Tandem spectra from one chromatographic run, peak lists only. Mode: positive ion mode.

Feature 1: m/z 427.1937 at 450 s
Top: m/z 107.960, 135.120, 139.054, 201.163, 240.894, 259.130, 267.104, 421.777, 425.295
High: m/z 299.154

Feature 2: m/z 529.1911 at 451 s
Top: m/z 115.024, 191.132, 193.021, 221.168, 327.237, 354.241, 385.467, 386.179, 395.243, 465.168

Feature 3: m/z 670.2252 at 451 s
Top: m/z 111.927, 153.006, 167.186, 237.128, 311.298, 312.302, 538.409, 583.238, 621.426, 668.351

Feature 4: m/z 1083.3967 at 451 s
Top: m/z 537.389
Mid: m/z 226.950, 256.956, 268.251, 419.014, 435.244, 538.393, 539.391, 569.361, 672.778

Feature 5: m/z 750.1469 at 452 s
Top: m/z 709.377
High: m/z 710.383, 711.379
Mid: m/z 693.347, 695.342, 712.375
Low: m/z 252.883, 387.207, 447.158, 631.419

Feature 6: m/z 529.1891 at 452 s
Top: m/z 220.790, 431.209
High: m/z 102.092, 115.020, 143.010, 149.027, 179.988, 246.180, 395.271, 410.885

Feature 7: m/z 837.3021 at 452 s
Top: m/z 184.886, 537.404
High: m/z 107.972, 242.931, 296.286, 346.767, 357.203, 401.934, 538.385, 672.912

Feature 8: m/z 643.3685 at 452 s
Top: m/z 121.015
High: m/z 137.008, 219.084, 219.174, 283.261, 373.299, 584.393
Mid: m/z 184.894, 220.190, 360.181

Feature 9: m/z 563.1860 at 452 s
Top: m/z 561.390
High: m/z 158.972, 165.090, 176.084, 273.176, 366.154, 404.928, 525.816, 543.529, 560.423

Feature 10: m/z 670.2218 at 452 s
Top: m/z 153.004
High: m/z 158.972, 283.259, 311.297, 421.818, 537.386, 668.397
Mid: m/z 309.318, 313.187, 382.869

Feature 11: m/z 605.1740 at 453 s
Top: m/z 537.391, 603.387
High: m/z 215.060, 226.948, 417.219, 432.235, 543.374, 574.404, 601.333, 603.402

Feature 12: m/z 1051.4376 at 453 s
Top: m/z 537.395
Mid: m/z 538.397, 539.396
Low: m/z 540.401

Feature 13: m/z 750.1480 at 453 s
Top: m/z 709.379
High: m/z 693.347, 710.385, 711.377
Mid: m/z 489.166, 694.347, 695.361, 712.373
Low: m/z 694.385, 696.351

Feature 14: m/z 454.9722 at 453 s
Top: m/z 116.055, 172.120
High: m/z 109.063, 159.997, 180.033, 184.891, 184.980, 229.097, 371.145, 443.534

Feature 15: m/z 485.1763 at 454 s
Top: m/z 223.096, 223.813, 318.813, 472.819, 481.295, 483.345
High: m/z 121.100, 223.013, 284.810, 483.280

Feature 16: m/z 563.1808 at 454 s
Top: m/z 561.397
High: m/z 451.238, 545.243, 560.374
Mid: m/z 153.053, 158.105, 158.964, 313.202, 316.160, 560.440

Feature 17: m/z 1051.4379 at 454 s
Top: m/z 537.395
High: m/z 538.398
Mid: m/z 539.397

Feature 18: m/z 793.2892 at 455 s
Top: m/z 291.234, 351.766, 362.925, 369.150, 381.298, 392.206, 456.321, 482.200, 538.399, 539.385

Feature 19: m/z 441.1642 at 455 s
Top: m/z 133.982, 142.941, 155.066, 240.925, 354.215
High: m/z 241.181, 249.090, 253.079, 333.190, 371.149

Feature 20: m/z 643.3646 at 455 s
Top: m/z 121.013
High: m/z 123.018, 155.002, 284.284, 302.101, 320.168, 360.136, 391.306, 407.351, 640.588

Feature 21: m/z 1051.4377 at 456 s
Top: m/z 537.394
High: m/z 538.398
Mid: m/z 539.397

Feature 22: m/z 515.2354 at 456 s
Top: m/z 143.019
High: m/z 115.020, 139.072, 145.019, 171.112, 182.896, 213.079, 381.293
Mid: m/z 105.014, 118.866

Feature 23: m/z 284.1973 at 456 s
Top: m/z 102.102, 116.111, 215.124
High: m/z 102.088, 103.091, 172.173, 181.095, 195.179, 276.031
Mid: m/z 270.138

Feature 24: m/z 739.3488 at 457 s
Top: m/z 381.297
Mid: m/z 161.023, 264.936, 271.156, 382.302, 385.167, 385.221, 407.274, 433.253, 737.493

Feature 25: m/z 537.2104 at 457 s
Top: m/z 121.066, 149.064, 213.076, 477.309
High: m/z 167.072, 195.057, 271.310, 350.285, 369.193, 535.295

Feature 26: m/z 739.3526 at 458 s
Top: m/z 381.298
Mid: m/z 98.108, 251.804, 258.087, 382.301, 383.311, 385.229, 600.362, 662.979, 737.498

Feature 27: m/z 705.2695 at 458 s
Top: m/z 226.955
High: m/z 107.968, 145.098, 670.879
Mid: m/z 137.180, 227.959, 272.156, 310.884, 339.284, 459.092

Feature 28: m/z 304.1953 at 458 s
Top: m/z 212.238
High: m/z 211.196, 213.243, 246.136, 289.163
Mid: m/z 223.864

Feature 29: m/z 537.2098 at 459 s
Top: m/z 213.086, 363.801, 423.194, 535.313
High: m/z 149.066, 151.038, 172.009, 197.975, 319.178, 323.227

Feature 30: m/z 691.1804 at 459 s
Top: m/z 99.088, 219.176, 229.015, 280.994, 286.812, 332.145, 465.219, 668.736, 680.081, 689.424

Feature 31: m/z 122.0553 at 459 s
Top: m/z 107.072
Mid: m/z 106.069, 120.082
Low: m/z 109.076

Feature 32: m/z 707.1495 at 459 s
Top: m/z 226.948, 705.511
High: m/z 99.084, 158.967, 177.113, 269.843, 472.096, 503.892, 537.287, 644.401

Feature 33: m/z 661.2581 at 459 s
Top: m/z 127.953, 185.056, 301.064, 320.866, 321.062, 347.794, 495.244, 510.198, 640.729
High: m/z 184.894

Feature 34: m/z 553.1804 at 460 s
Top: m/z 550.635
High: m/z 551.645
Mid: m/z 107.968, 161.013, 184.891, 187.073, 205.080, 219.160, 220.142, 489.305

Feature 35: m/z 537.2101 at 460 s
Top: m/z 145.102, 165.054, 190.873, 237.108, 310.298, 371.163, 443.742, 462.946, 501.295, 504.303

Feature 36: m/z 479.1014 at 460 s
Top: m/z 155.086, 174.119, 191.033, 296.961, 356.796, 363.163, 402.193, 476.360
High: m/z 260.288, 308.170

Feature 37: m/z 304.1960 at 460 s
Top: m/z 212.238
High: m/z 105.071, 171.089, 184.983, 213.241, 223.277
Mid: m/z 186.127, 189.087

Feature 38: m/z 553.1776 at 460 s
Top: m/z 550.643
High: m/z 145.141, 184.896, 202.129, 213.010, 217.167, 298.346, 391.236, 413.333, 550.606

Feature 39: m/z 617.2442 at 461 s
Top: m/z 107.963, 159.942, 179.107, 248.132, 251.094, 276.124, 336.222, 421.249, 449.298, 557.377

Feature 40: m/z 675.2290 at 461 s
Top: m/z 129.985, 184.890, 253.101, 561.916, 631.432, 661.534
High: m/z 240.958, 537.414, 591.581, 672.446

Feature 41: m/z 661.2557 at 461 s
Top: m/z 147.193, 226.093, 226.950, 238.948, 297.160, 301.141, 371.162, 439.222, 495.254, 600.400

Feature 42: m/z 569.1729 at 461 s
Top: m/z 158.961, 226.951
High: m/z 139.843, 243.945, 269.856, 273.139, 298.286, 301.215, 483.410, 567.381

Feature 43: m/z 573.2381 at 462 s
Top: m/z 191.101, 205.082, 231.961, 251.098, 337.833, 366.844, 373.172, 375.297, 503.302, 569.895

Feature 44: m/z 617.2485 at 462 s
Top: m/z 242.961
High: m/z 124.965, 143.072, 177.113, 240.958, 250.146, 276.183, 529.372, 557.383, 603.702

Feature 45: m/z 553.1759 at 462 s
Top: m/z 551.347
High: m/z 197.079, 298.338, 439.237, 440.236, 551.634
Mid: m/z 167.070, 256.251, 549.335, 550.631

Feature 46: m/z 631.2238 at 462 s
Top: m/z 251.094
High: m/z 129.990, 144.923, 207.137, 216.150, 269.096, 291.129, 403.195, 598.403, 629.428

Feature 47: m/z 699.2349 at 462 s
Top: m/z 158.958, 254.953, 277.101, 297.277, 311.294, 312.296, 338.155, 346.785, 551.338, 635.349

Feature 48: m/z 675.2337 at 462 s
Top: m/z 135.003, 537.393
High: m/z 107.970, 128.953, 186.945, 192.996, 505.273, 564.316, 614.084, 616.137

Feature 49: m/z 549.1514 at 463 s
Top: m/z 151.074, 185.079, 197.084, 225.075, 437.215, 438.212
High: m/z 183.044, 184.890, 356.041, 377.184

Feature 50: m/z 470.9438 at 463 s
Top: m/z 116.055, 172.117
High: m/z 226.079
Mid: m/z 117.050, 128.146, 130.081, 131.072, 173.089, 288.022, 469.384

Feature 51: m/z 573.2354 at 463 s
Top: m/z 305.139, 501.304, 571.380
High: m/z 107.099, 240.958, 247.121, 275.172, 371.166, 445.258, 484.974

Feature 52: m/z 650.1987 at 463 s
Top: m/z 158.968, 184.886, 284.152, 478.299, 647.463
High: m/z 287.122, 325.888, 501.835, 590.394, 591.416

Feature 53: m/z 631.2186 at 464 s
Top: m/z 133.103, 145.064, 205.087, 251.090
High: m/z 139.124, 269.108, 296.766, 299.980, 463.232, 569.397

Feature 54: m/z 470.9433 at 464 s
Top: m/z 172.116
High: m/z 116.054
Mid: m/z 117.060, 173.118
Low: m/z 107.109, 158.964, 170.036, 179.078, 197.991, 208.075

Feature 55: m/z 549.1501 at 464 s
Top: m/z 225.074
High: m/z 189.051, 207.068, 226.076, 377.193, 437.212, 489.314, 490.319
Mid: m/z 133.066, 179.071

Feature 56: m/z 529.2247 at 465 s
Top: m/z 133.064, 179.071, 225.079, 468.319
High: m/z 196.231, 207.064, 310.158, 342.274, 443.286, 494.837

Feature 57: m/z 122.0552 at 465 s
Top: m/z 106.064, 107.074

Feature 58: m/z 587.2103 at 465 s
Top: m/z 147.116, 332.024, 335.306, 506.110, 541.385, 584.886
High: m/z 216.127, 281.301, 541.623, 571.259

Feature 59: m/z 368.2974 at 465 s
Top: m/z 122.096, 186.888, 199.105, 266.993, 300.977, 324.315, 324.334, 343.041
High: m/z 260.882, 327.189

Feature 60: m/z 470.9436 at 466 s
Top: m/z 172.115
High: m/z 116.054
Mid: m/z 173.116
Low: m/z 117.055, 128.142, 128.980, 174.115, 195.986, 286.036, 449.193

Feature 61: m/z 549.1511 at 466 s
Top: m/z 225.078
High: m/z 121.069, 139.076, 161.060, 179.072, 183.065, 207.067, 281.140, 377.196, 489.315

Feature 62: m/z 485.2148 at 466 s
Top: m/z 158.957, 184.888, 185.888, 240.014, 319.225, 335.001, 353.167, 473.169, 483.305
High: m/z 328.974

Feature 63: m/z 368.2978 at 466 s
Top: m/z 121.100, 269.974, 285.307, 292.063, 340.943, 345.400, 360.743
High: m/z 185.883, 298.833, 303.264

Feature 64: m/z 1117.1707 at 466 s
Top: m/z 471.105
High: m/z 172.115, 473.105
Mid: m/z 116.053, 128.143, 173.119, 286.024, 472.107, 474.097
Low: m/z 158.901

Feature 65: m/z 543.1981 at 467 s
Top: m/z 258.129
High: m/z 173.073, 180.974, 197.049, 248.007, 370.255, 434.247, 497.404, 540.332, 540.873

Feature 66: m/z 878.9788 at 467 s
Top: m/z 172.116, 471.104, 473.102
Mid: m/z 116.054, 472.106, 474.103
Low: m/z 128.144, 173.118, 286.035, 475.095

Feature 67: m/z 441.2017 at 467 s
Top: m/z 270.311, 328.306, 371.172
High: m/z 167.971, 211.132, 294.934, 305.118, 357.143, 401.682, 436.241

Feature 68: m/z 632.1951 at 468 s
Top: m/z 251.091
High: m/z 185.989, 226.958, 242.118, 259.137, 266.144, 291.136, 293.171, 294.182, 575.354

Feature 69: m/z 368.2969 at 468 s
Top: m/z 184.894, 203.008, 295.064, 313.194, 352.931
High: m/z 119.004, 217.889, 267.003, 337.190, 350.188

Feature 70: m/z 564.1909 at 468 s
Top: m/z 158.962, 226.949, 392.243, 482.368, 504.364, 561.398, 562.375
High: m/z 212.130, 258.134, 479.262

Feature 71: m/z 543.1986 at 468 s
Top: m/z 139.077, 158.972, 167.023, 193.013, 209.188, 282.246, 415.112, 432.230, 541.351, 541.420

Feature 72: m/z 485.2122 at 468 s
Top: m/z 167.067, 219.930, 226.944, 384.222, 394.440, 483.374
High: m/z 291.893, 293.023, 417.231, 483.278

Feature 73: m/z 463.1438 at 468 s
Top: m/z 351.181
High: m/z 126.963, 140.827, 157.051, 173.136, 189.153, 240.141, 352.181, 402.294, 460.326

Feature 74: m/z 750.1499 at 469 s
Top: m/z 709.381
High: m/z 710.381, 711.378
Mid: m/z 447.163, 653.318, 693.344, 694.336, 695.346, 712.379
Low: m/z 388.229

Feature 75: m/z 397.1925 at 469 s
Top: m/z 107.966, 243.080, 285.943, 311.289, 357.154, 358.148
High: m/z 151.148, 175.796
Mid: m/z 329.355, 371.115

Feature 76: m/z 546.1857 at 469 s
Top: m/z 183.066, 377.189
High: m/z 158.968, 174.979, 243.084, 296.897, 316.164, 481.259, 489.317, 543.387

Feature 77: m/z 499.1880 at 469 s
Top: m/z 97.062, 115.116, 148.028, 174.842, 197.958, 295.085, 392.806, 426.339, 459.328, 496.921

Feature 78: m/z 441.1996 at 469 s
Top: m/z 109.065
High: m/z 113.061, 202.900
Mid: m/z 110.063, 135.046, 153.055, 154.057, 155.069, 366.787, 371.149

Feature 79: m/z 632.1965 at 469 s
Top: m/z 463.305
High: m/z 103.853, 266.130, 308.164, 359.154, 414.136, 460.256, 572.378, 630.399, 630.679

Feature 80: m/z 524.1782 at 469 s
Top: m/z 298.359, 373.373, 508.936
High: m/z 119.050, 184.884, 220.095, 223.097, 264.128, 283.266, 522.611

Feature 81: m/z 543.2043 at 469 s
Top: m/z 434.255
High: m/z 135.007, 137.059, 184.887, 300.881, 313.293, 320.867, 327.280, 432.223, 541.407

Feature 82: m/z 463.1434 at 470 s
Top: m/z 351.180
High: m/z 113.063, 139.044, 171.063, 289.312, 318.941, 337.220, 352.190, 353.183, 408.252

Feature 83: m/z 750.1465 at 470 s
Top: m/z 709.378
High: m/z 693.350, 710.381, 711.380
Mid: m/z 695.345, 696.346, 709.315, 712.388
Low: m/z 694.353, 747.526

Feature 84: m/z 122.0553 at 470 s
Top: m/z 107.073
High: m/z 106.064
Mid: m/z 120.082

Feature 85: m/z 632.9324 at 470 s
Top: m/z 631.398
High: m/z 129.981, 203.122, 225.230, 226.950, 252.864, 286.698, 404.236, 586.295, 598.402

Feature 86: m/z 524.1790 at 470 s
Top: m/z 184.895, 522.597
High: m/z 163.117, 190.094, 283.268, 371.173, 407.243, 429.282, 434.262, 487.780

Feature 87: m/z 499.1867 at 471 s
Top: m/z 128.154, 133.062, 158.971, 179.129, 205.081, 226.950, 242.863, 270.243, 369.258, 391.209

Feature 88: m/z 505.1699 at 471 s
Top: m/z 279.083, 391.211, 502.389, 503.325
High: m/z 108.030, 171.019, 218.007, 282.220, 374.169, 475.298

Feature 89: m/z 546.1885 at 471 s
Top: m/z 543.385
High: m/z 544.365
Mid: m/z 129.068, 145.101, 219.075, 350.189, 378.215, 432.222, 434.258, 544.663

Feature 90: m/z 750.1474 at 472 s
Top: m/z 709.377
High: m/z 710.380, 711.380
Mid: m/z 693.339, 696.351, 712.374
Low: m/z 632.454, 695.349, 713.394, 747.534

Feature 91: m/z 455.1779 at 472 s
Top: m/z 108.084, 155.101, 312.195, 351.889, 412.271, 433.710
High: m/z 175.061, 184.889, 314.175, 452.414

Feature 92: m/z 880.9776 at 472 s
Top: m/z 471.104, 473.102
High: m/z 116.054, 172.114
Mid: m/z 174.110, 286.043, 472.096, 472.101, 474.105, 537.390

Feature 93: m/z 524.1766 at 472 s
Top: m/z 111.023, 136.008, 184.892, 185.891, 301.202, 313.202, 481.302, 521.363, 522.596
High: m/z 211.112

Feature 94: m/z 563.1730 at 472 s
Top: m/z 561.324, 561.397
High: m/z 158.962, 184.885, 186.888, 197.085, 291.880, 359.883, 538.281, 560.308

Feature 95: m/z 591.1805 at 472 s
Top: m/z 184.887, 253.155, 259.192, 371.157
High: m/z 95.088, 313.198, 447.294, 587.389, 589.359, 589.404

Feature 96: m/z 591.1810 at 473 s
Top: m/z 479.266, 588.399, 588.577
High: m/z 171.063, 252.875, 253.048, 445.272, 480.273, 518.346, 589.364

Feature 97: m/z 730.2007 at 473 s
Top: m/z 728.498
High: m/z 727.505
Mid: m/z 158.967, 254.161, 260.168, 554.358, 610.393, 614.372, 664.949, 670.431

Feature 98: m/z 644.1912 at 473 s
Top: m/z 320.159, 642.426
High: m/z 121.010, 133.085, 137.007, 256.136, 280.150, 292.155, 534.309, 585.397

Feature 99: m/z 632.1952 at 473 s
Top: m/z 158.971, 266.139, 293.173
High: m/z 97.064, 112.066, 179.068, 182.085, 371.166, 545.405, 570.388

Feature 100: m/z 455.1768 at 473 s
Top: m/z 371.157
High: m/z 123.115, 153.059, 171.063, 226.936, 247.140, 298.215, 341.201, 413.270, 436.213

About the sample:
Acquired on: maXis
Study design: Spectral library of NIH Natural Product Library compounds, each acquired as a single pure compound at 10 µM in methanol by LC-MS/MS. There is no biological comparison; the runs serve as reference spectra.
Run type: standard
Material: natural product library compound MLS001141399
Method: Bruker maXis qTOF, positive ESI, C18 reversed phase LC-MS/MS
Dataset: NIH Natural Products Library
Accession: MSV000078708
